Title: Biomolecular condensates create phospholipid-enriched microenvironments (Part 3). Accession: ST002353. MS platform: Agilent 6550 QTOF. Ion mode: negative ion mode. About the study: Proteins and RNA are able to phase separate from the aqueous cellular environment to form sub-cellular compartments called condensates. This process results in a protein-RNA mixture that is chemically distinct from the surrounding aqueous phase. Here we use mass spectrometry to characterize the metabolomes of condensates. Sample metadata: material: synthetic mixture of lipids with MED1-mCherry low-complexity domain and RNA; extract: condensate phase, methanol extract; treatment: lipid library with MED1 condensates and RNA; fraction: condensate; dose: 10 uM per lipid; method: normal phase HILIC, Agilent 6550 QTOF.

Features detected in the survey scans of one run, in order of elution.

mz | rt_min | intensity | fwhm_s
717.001 | 9.21 | 1.4e4 | 7
884.345 | 9.21 | 1.2e4 | 5
272.884 | 9.21 | 1.2e4 | 12
139.999 | 9.21 | 8.7e3 | 21
374.897 | 9.21 | 8.3e3 | 8
517.034 | 9.21 | 7.9e3 | 16
141.067 | 9.21 | 7.2e3 | 7
479.016 | 9.21 | 7.2e3 | 13
220.005 | 9.21 | 7.2e3 | 8
224.022 | 9.21 | 6.8e3 | 11
529.020 | 9.21 | 6.7e3 | 9
434.862 | 9.21 | 6.6e3 | 6
351.049 | 9.23 | 3.6e4 | 15
542.952 | 9.23 | 3.0e4 | 10
369.060 | 9.23 | 2.9e4 | 16
248.080 | 9.23 | 2.7e4 | 15
352.049 | 9.23 | 2.1e4 | 11
324.024 | 9.23 | 2.1e4 | 18
313.059 | 9.23 | 2.1e4 | 9
156.004 | 9.23 | 1.9e4 | 33
270.991 | 9.23 | 1.6e4 | 26
334.018 | 9.23 | 1.4e4 | 15
39.004 | 9.23 | 1.3e4 | 24
442.668 | 9.23 | 1.1e4 | 5
209.013 | 9.23 | 1.1e4 | 14
405.016 | 9.23 | 1.1e4 | 23
136.994 | 9.23 | 1.0e4 | 27
272.923 | 9.23 | 9.3e3 | 9
452.013 | 9.23 | 9.1e3 | 15
202.946 | 9.23 | 8.7e3 | 11
365.015 | 9.23 | 7.7e3 | 23
475.018 | 9.23 | 7.0e3 | 18
525.021 | 9.23 | 6.8e3 | 11
524.047 | 9.23 | 6.4e3 | 7
220.990 | 9.25 | 2.5e4 | 28
182.989 | 9.25 | 1.7e4 | 22
333.033 | 9.25 | 1.6e4 | 14
180.991 | 9.25 | 1.4e4 | 26
346.008 | 9.25 | 1.3e4 | 10
338.011 | 9.25 | 1.2e4 | 14
403.064 | 9.25 | 1.0e4 | 11
235.922 | 9.25 | 9.9e3 | 20
306.908 | 9.25 | 9.0e3 | 17
241.008 | 9.25 | 8.9e3 | 22
297.155 | 9.25 | 8.5e3 | 17
289.011 | 9.25 | 8.5e3 | 6
284.015 | 9.25 | 8.5e3 | 17
265.008 | 9.25 | 8.3e3 | 20
505.016 | 9.25 | 8.2e3 | 19
301.015 | 9.25 | 8.1e3 | 7
299.967 | 9.25 | 7.4e3 | 9
128.997 | 9.25 | 7.3e3 | 23
279.012 | 9.25 | 7.0e3 | 5
443.017 | 9.25 | 6.9e3 | 20
293.891 | 9.26 | 4.0e4 | 21
325.184 | 9.26 | 2.2e4 | 23
336.899 | 9.26 | 2.1e4 | 9
247.941 | 9.26 | 1.8e4 | 22
191.000 | 9.26 | 1.7e4 | 12
157.005 | 9.26 | 1.6e4 | 9
350.916 | 9.26 | 1.4e4 | 8
435.082 | 9.26 | 1.3e4 | 19
259.005 | 9.26 | 1.3e4 | 28
183.004 | 9.26 | 1.2e4 | 19
468.018 | 9.26 | 1.2e4 | 19
290.007 | 9.26 | 1.2e4 | 19
158.939 | 9.26 | 1.1e4 | 23
297.011 | 9.26 | 8.7e3 | 21
170.013 | 9.26 | 8.2e3 | 20
255.003 | 9.26 | 7.8e3 | 6
379.015 | 9.26 | 7.5e3 | 8
485.013 | 9.26 | 7.3e3 | 23
146.046 | 9.26 | 7.0e3 | 5
254.009 | 9.26 | 7.0e3 | 7
499.018 | 9.26 | 6.6e3 | 11
477.011 | 9.26 | 6.5e3 | 8
370.869 | 9.28 | 4.1e4 | 12
294.890 | 9.28 | 3.2e4 | 21
247.093 | 9.28 | 2.9e4 | 27
247.056 | 9.28 | 2.6e4 | 13
738.372 | 9.28 | 2.3e4 | 7
117.928 | 9.28 | 2.1e4 | 23
514.636 | 9.28 | 2.0e4 | 6
260.089 | 9.28 | 1.9e4 | 9
878.295 | 9.28 | 1.9e4 | 6
582.339 | 9.28 | 1.6e4 | 9
515.636 | 9.28 | 1.2e4 | 4
430.835 | 9.28 | 1.0e4 | 6
260.957 | 9.28 | 1.0e4 | 24
126.093 | 9.28 | 9.9e3 | 5
352.859 | 9.28 | 9.6e3 | 8
320.999 | 9.28 | 9.4e3 | 10
332.023 | 9.28 | 8.7e3 | 7
258.921 | 9.28 | 8.5e3 | 7
257.005 | 9.28 | 8.2e3 | 7
201.051 | 9.28 | 7.8e3 | 4
215.067 | 9.28 | 7.8e3 | 6
188.005 | 9.28 | 7.6e3 | 11
742.236 | 9.30 | 3.6e4 | 7
820.213 | 9.30 | 2.9e4 | 7
331.026 | 9.30 | 2.5e4 | 8
802.255 | 9.30 | 1.9e4 | 6
116.035 | 9.30 | 1.7e4 | 11
345.039 | 9.30 | 1.7e4 | 6
310.175 | 9.30 | 1.4e4 | 30
162.077 | 9.30 | 1.4e4 | 7
457.229 | 9.30 | 1.3e4 | 8
278.004 | 9.30 | 1.1e4 | 8
113.926 | 9.30 | 1.0e4 | 23
430.651 | 9.30 | 9.9e3 | 7
253.048 | 9.30 | 8.8e3 | 6
60.993 | 9.30 | 8.2e3 | 4
121.030 | 9.30 | 7.3e3 | 12
128.950 | 9.30 | 7.0e3 | 7
429.026 | 9.30 | 6.7e3 | 6
186.975 | 9.31 | 3.4e4 | 56
208.935 | 9.31 | 2.7e4 | 6
323.189 | 9.31 | 1.6e4 | 30
742.285 | 9.31 | 1.5e4 | 5
210.932 | 9.31 | 1.4e4 | 5
304.114 | 9.31 | 1.2e4 | 40
247.170 | 9.31 | 1.1e4 | 13
34.968 | 9.31 | 9.9e3 | 5
764.543 | 9.31 | 9.3e3 | 5
297.244 | 9.31 | 9.0e3 | 6
1189.761 | 9.31 | 8.8e3 | 5
295.157 | 9.31 | 8.5e3 | 4
185.081 | 9.31 | 7.6e3 | 5
936.966 | 9.33 | 3.8e4 | 7
154.950 | 9.33 | 3.1e4 | 8
353.212 | 9.33 | 3.0e4 | 11
654.851 | 9.33 | 2.1e4 | 7
253.144 | 9.33 | 1.6e4 | 12
311.295 | 9.33 | 1.5e4 | 32
270.252 | 9.33 | 1.3e4 | 30
685.307 | 9.33 | 1.2e4 | 4
792.574 | 9.33 | 1.1e4 | 6
307.156 | 9.33 | 1.0e4 | 7
201.113 | 9.33 | 9.2e3 | 5
800.393 | 9.33 | 8.2e3 | 5
418.031 | 9.35 | 3.1e4 | 58
650.328 | 9.35 | 1.9e4 | 7
909.007 | 9.35 | 1.8e4 | 7
1191.620 | 9.35 | 1.6e4 | 4
641.342 | 9.35 | 1.2e4 | 5
613.346 | 9.35 | 1.1e4 | 4
565.022 | 9.35 | 8.3e3 | 7
353.342 | 9.35 | 7.8e3 | 6
544.280 | 9.36 | 2.2e4 | 8
237.092 | 9.36 | 1.6e4 | 4
308.075 | 9.38 | 2.9e4 | 5
303.187 | 9.45 | 2.6e4 | 6
1425.826 | 9.46 | 3.1e4 | 7
1426.327 | 9.46 | 2.5e4 | 6
1148.656 | 9.51 | 2.5e4 | 7
207.139 | 9.53 | 2.1e4 | 19
293.177 | 9.53 | 2.0e4 | 18
251.129 | 9.53 | 1.7e4 | 16
94.994 | 9.54 | 2.8e4 | 39
320.111 | 9.54 | 2.0e4 | 9
61.988 | 9.56 | 2.7e4 | 19
274.076 | 9.56 | 1.8e4 | 26
144.993 | 9.59 | 3.3e4 | 38
118.994 | 9.59 | 1.7e4 | 13
243.062 | 9.61 | 3.2e4 | 15
133.014 | 9.61 | 3.2e4 | 34
162.984 | 9.61 | 2.8e4 | 36
244.989 | 9.61 | 1.7e4 | 17
404.060 | 9.61 | 1.7e4 | 4
303.003 | 9.61 | 1.7e4 | 12
909.007 | 9.61 | 1.6e4 | 4
226.993 | 9.61 | 1.5e4 | 11
523.152 | 9.63 | 3.1e4 | 8
283.054 | 9.63 | 2.0e4 | 9
130.993 | 9.63 | 1.9e4 | 16
233.078 | 9.63 | 1.8e4 | 6
742.236 | 9.63 | 1.8e4 | 9
276.998 | 9.63 | 1.4e4 | 12
340.048 | 9.64 | 2.0e4 | 12
349.003 | 9.64 | 1.9e4 | 12
156.003 | 9.64 | 1.9e4 | 12
322.037 | 9.64 | 1.5e4 | 11
138.986 | 9.66 | 2.6e4 | 36
327.081 | 9.66 | 2.6e4 | 15
161.021 | 9.66 | 2.1e4 | 15
170.992 | 9.66 | 2.0e4 | 19
194.990 | 9.66 | 1.9e4 | 16
98.956 | 9.66 | 1.2e4 | 7
220.989 | 9.68 | 2.3e4 | 37
195.906 | 9.68 | 2.2e4 | 11
176.936 | 9.68 | 1.9e4 | 9
100.004 | 9.68 | 1.5e4 | 12
486.676 | 9.68 | 1.3e4 | 4
175.938 | 9.68 | 1.2e4 | 7
475.010 | 9.68 | 1.2e4 | 8
192.992 | 9.68 | 1.2e4 | 5
154.948 | 9.69 | 2.2e4 | 18
252.015 | 9.69 | 1.9e4 | 10
822.376 | 9.69 | 1.9e4 | 8
326.028 | 9.69 | 1.5e4 | 10
